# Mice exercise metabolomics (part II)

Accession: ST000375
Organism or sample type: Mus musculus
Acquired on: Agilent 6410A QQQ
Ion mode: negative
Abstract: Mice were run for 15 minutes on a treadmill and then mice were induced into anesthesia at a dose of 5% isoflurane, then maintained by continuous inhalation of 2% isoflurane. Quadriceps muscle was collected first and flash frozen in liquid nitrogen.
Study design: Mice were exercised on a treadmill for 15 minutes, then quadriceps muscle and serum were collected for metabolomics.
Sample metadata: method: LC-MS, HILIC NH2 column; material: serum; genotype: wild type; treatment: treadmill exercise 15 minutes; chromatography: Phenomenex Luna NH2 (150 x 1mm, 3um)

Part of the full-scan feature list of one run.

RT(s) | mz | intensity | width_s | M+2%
606 | 501.220 | 1.3e5 | 16 | -
606 | 779.298 | 5.0e3 | 14 | -
607 | 239.116 | 8.6e5 | 18 | 1
607 | 763.324 | 3.0e4 | 14 | 9
607 | 168.078 | 2.4e4 | 21 | -
607 | 1025.429 | 8.1e3 | 13 | 16
608 | 195.126 | 1.5e4 | 20 | -
608 | 166.099 | 1.2e4 | 18 | -
612 | 559.178 | 1.3e4 | 23 | 40
612 | 321.118 | 6.3e3 | 17 | -
613 | 297.074 | 5.0e4 | 33 | 33
613 | 261.097 | 6.0e3 | 20 | -
613 | 821.281 | 4.8e3 | 19 | -
614 | 232.070 | 4.0e3 | 25 | -
617 | 357.030 | 5.7e3 | 28 | -
619 | 355.032 | 9.3e3 | 24 | -
622 | 218.104 | 6.6e4 | 10 | 2
622 | 254.081 | 5.9e3 | 11 | 34
630 | 128.035 | 1.4e4 | 10 | -
636 | 247.042 | 7.5e3 | 42 | -
645 | 146.046 | 5.8e3 | 11 | -
652 | 59.015 | 5.9e3 | 99 | -
653 | 141.018 | 1.9e4 | 93 | -
660 | 173.105 | 4.9e3 | 54 | -
661 | 343.014 | 7.2e3 | 24 | -
663 | 589.105 | 6.9e3 | 16 | -
663 | 207.071 | 4.9e3 | 58 | -
664 | 531.147 | 2.1e4 | 13 | -
664 | 305.040 | 7.5e3 | 20 | -
665 | 225.100 | 5.6e5 | 16 | 1
665 | 473.189 | 7.5e4 | 12 | 4
665 | 283.059 | 5.7e4 | 19 | -
665 | 247.081 | 2.3e4 | 18 | -
665 | 451.206 | 1.8e4 | 13 | 5
665 | 181.110 | 1.4e4 | 17 | -
665 | 721.276 | 1.4e4 | 10 | 8
665 | 307.103 | 1.2e4 | 15 | -
665 | 533.144 | 7.8e3 | 12 | -
666 | 154.063 | 1.6e4 | 17 | -
666 | 341.017 | 1.1e4 | 22 | -
666 | 779.235 | 7.2e3 | 11 | 40
666 | 591.102 | 4.8e3 | 16 | 24
667 | 532.149 | 5.2e3 | 13 | -
668 | 285.057 | 1.8e4 | 19 | -
678 | 980.016 | 4.5e4 | 221 | -
694 | 135.031 | 9.3e3 | 19 | -
706 | 203.104 | 8.8e3 | 10 | -
714 | 179.057 | 4.2e3 | 14 | -
714 | 719.464 | 4.1e3 | 13 | -
724 | 286.062 | 5.8e3 | 14 | 16
732 | 151.027 | 5.3e4 | 15 | 1
733 | 673.481 | 6.3e3 | 16 | 22
736 | 669.457 | 4.8e3 | 10 | -
740 | 145.099 | 5.4e3 | 35 | -
740 | 207.070 | 4.9e3 | 110 | -
743 | 647.465 | 4.7e3 | 16 | 11
746 | 290.088 | 5.3e3 | 9 | -
747 | 195.052 | 1.1e4 | 9 | -
748 | 249.038 | 6.0e3 | 105 | -
756 | 247.042 | 1.4e4 | 107 | -
758 | 324.095 | 4.2e3 | 9 | -
778 | 357.103 | 4.5e3 | 12 | -
778 | 210.933 | 4.4e3 | 59 | -
779 | 197.809 | 4.4e3 | 154 | -
779 | 357.105 | 4.3e3 | 8 | -
780 | 172.959 | 4.6e3 | 117 | -
781 | 208.936 | 9.1e3 | 64 | -
783 | 232.925 | 7.7e3 | 75 | -
783 | 286.913 | 5.2e3 | 59 | -
792 | 189.991 | 4.7e3 | 8 | -
793 | 132.032 | 1.0e5 | 8 | 1
793 | 287.051 | 5.0e3 | 6 | -
793 | 115.005 | 4.4e3 | 8 | -
793 | 154.014 | 4.2e3 | 10 | -
797 | 167.022 | 1.5e4 | 9 | -
802 | 146.047 | 3.1e5 | 9 | 1
802 | 128.037 | 3.2e4 | 9 | -
802 | 168.029 | 1.0e4 | 11 | -
802 | 204.006 | 9.9e3 | 11 | 36
802 | 184.003 | 6.5e3 | 11 | -
803 | 315.083 | 1.1e4 | 7 | -
803 | 331.056 | 9.9e3 | 7 | -
803 | 219.980 | 4.5e3 | 10 | -
809 | 208.936 | 4.9e3 | 24 | -
813 | 966.000 | 7.0e3 | 222 | -
813 | 662.101 | 4.4e3 | 10 | -
814 | 540.054 | 1.0e4 | 10 | 5
834 | 175.050 | 6.7e3 | 7 | -
849 | 621.334 | 5.6e3 | 13 | 20
874 | 236.865 | 5.7e3 | 8 | -
883 | 140.014 | 4.2e3 | 11 | -
891 | 207.072 | 4.7e3 | 47 | -
892 | 236.863 | 6.7e3 | 59 | -
893 | 154.917 | 5.2e3 | 43 | -
902 | 255.235 | 4.7e3 | 109 | -
907 | 154.917 | 4.3e3 | 24 | -
915 | 306.079 | 2.2e5 | 13 | 6
915 | 344.034 | 4.7e4 | 14 | 14
915 | 417.967 | 9.2e3 | 14 | 63
915 | 272.091 | 8.3e3 | 13 | -
